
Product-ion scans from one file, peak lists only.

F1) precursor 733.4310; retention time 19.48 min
Peak	mass	INTENSITY
1	124.112	93
2	126.124	18
3	134.094	17
4	279.189	18
5	280.180	17
6	316.201	17
7	333.192	19
8	365.222	100
9	366.224	30
10	649.357	16

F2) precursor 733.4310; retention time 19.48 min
Peak	mass	INTENSITY
1	124.109	77
2	126.129	34
3	184.116	36
4	248.144	39
5	292.130	31
6	331.180	30
7	365.217	84
8	366.221	100
9	560.273	32
10	603.342	37

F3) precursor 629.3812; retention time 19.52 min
Peak	mass	INTENSITY
1	629.382	100

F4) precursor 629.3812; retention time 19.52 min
Peak	mass	INTENSITY
1	112.111	30
2	124.113	26
3	136.113	38
4	144.079	58
5	158.097	34
6	224.129	28
7	237.139	29
8	253.165	26
9	365.217	100
10	629.383	35

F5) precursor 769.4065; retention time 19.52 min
Peak	mass	INTENSITY
1	769.408	100

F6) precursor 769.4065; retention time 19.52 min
Peak	mass	INTENSITY
1	124.109	100
2	126.128	42
3	137.057	30
4	365.211	42
5	627.395	33
6	652.358	41
7	659.418	36
8	699.377	27
9	715.434	40
10	733.432	29

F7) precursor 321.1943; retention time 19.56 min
Peak	mass	INTENSITY
1	321.195	100

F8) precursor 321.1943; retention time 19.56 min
Peak	mass	INTENSITY
1	109.082	70
2	124.111	100
3	136.109	46
4	144.079	34
5	158.094	34
6	183.112	60
7	194.095	42
8	222.131	36
9	251.151	48
10	315.190	30

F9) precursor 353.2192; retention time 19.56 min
Peak	mass	INTENSITY
1	102.128	91
2	271.262	15
3	315.195	28
4	315.697	12
5	316.203	100
6	316.704	44
7	317.205	11
8	324.200	23
9	324.702	10
10	353.219	10

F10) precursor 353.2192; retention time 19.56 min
Peak	mass	INTENSITY
1	109.064	56
2	144.073	57
3	145.085	48
4	158.095	49
5	239.156	56
6	240.152	62
7	263.157	45
8	289.157	41
9	321.197	53
10	353.219	100

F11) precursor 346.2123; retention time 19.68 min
Peak	mass	INTENSITY
1	344.214	11
2	346.214	100

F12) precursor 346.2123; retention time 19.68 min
Peak	mass	INTENSITY
1	107.074	56
2	126.055	28
3	158.089	50
4	190.126	100
5	191.120	72
6	196.110	39
7	222.117	28
8	233.102	43
9	274.179	33
10	293.168	30

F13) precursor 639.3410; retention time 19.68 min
Peak	mass	INTENSITY
1	639.342	100

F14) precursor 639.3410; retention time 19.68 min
Peak	mass	INTENSITY
1	137.060	100
2	138.068	22
3	161.060	35
4	175.075	19
5	187.081	16
6	202.076	17
7	248.091	15
8	291.106	12
9	396.192	15
10	622.266	13

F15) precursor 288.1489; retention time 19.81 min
Peak	mass	INTENSITY
1	288.149	100

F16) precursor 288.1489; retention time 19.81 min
Peak	mass	INTENSITY
1	208.097	8
2	225.131	7
3	233.088	14
4	234.098	13
5	244.077	10
6	245.099	10
7	258.101	93
8	259.104	33
9	260.117	30
10	288.150	100

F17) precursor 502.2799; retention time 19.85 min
Peak	mass	INTENSITY
1	493.273	11
2	494.268	11
3	496.264	11
4	497.267	11
5	498.273	11
6	499.281	11
7	500.277	8
8	502.280	100

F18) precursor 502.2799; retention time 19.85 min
Peak	mass	INTENSITY
1	105.068	100
2	110.097	49
3	134.096	74
4	137.059	78
5	138.123	60
6	151.094	43
7	283.146	61
8	333.152	65
9	363.204	42
10	364.173	60

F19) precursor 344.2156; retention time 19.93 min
Peak	mass	INTENSITY
1	344.216	100

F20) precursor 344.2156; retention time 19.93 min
Peak	mass	INTENSITY
1	130.065	74
2	134.094	36
3	144.076	40
4	158.095	60
5	166.093	55
6	169.090	46
7	182.107	100
8	190.123	46
9	207.102	52
10	314.106	33

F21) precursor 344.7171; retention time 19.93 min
Peak	mass	INTENSITY
1	344.718	100

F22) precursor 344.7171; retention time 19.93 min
Peak	mass	INTENSITY
1	108.085	53
2	121.084	47
3	122.088	61
4	124.073	59
5	127.047	48
6	144.078	78
7	182.097	100
8	191.097	74
9	206.090	54
10	299.181	73

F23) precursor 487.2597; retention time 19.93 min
Peak	mass	INTENSITY
1	454.246	8
2	457.250	10
3	459.259	8
4	461.249	15
5	465.251	11
6	466.252	9
7	467.255	8
8	472.262	7
9	473.257	7
10	487.259	100

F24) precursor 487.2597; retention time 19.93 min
Peak	mass	INTENSITY
1	137.057	100
2	171.097	91
3	175.076	70
4	203.079	76
5	204.075	77
6	220.110	82
7	292.081	78
8	311.206	70
9	323.182	76
10	368.851	73

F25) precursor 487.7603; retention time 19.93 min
Peak	mass	INTENSITY
1	487.760	100

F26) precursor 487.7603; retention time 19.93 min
Peak	mass	INTENSITY
1	110.090	65
2	137.061	78
3	200.095	74
4	257.084	76
5	272.056	52
6	280.138	57
7	311.205	75
8	332.133	57
9	349.129	61
10	447.710	100

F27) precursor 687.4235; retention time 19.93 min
Peak	mass	INTENSITY
1	687.424	100

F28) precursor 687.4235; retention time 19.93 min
Peak	mass	INTENSITY
1	110.091	38
2	124.112	44
3	134.076	43
4	144.079	100
5	249.130	38
6	543.349	54
7	597.345	85
8	598.346	36
9	629.384	60
10	630.370	48

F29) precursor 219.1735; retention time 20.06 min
Peak	mass	INTENSITY
1	219.174	100

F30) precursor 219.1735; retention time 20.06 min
Peak	mass	INTENSITY
1	107.046	46
2	121.101	34
3	145.105	60
4	147.117	46
5	160.122	63
6	165.084	73
7	173.961	32
8	191.058	55
9	203.140	100
10	219.172	76
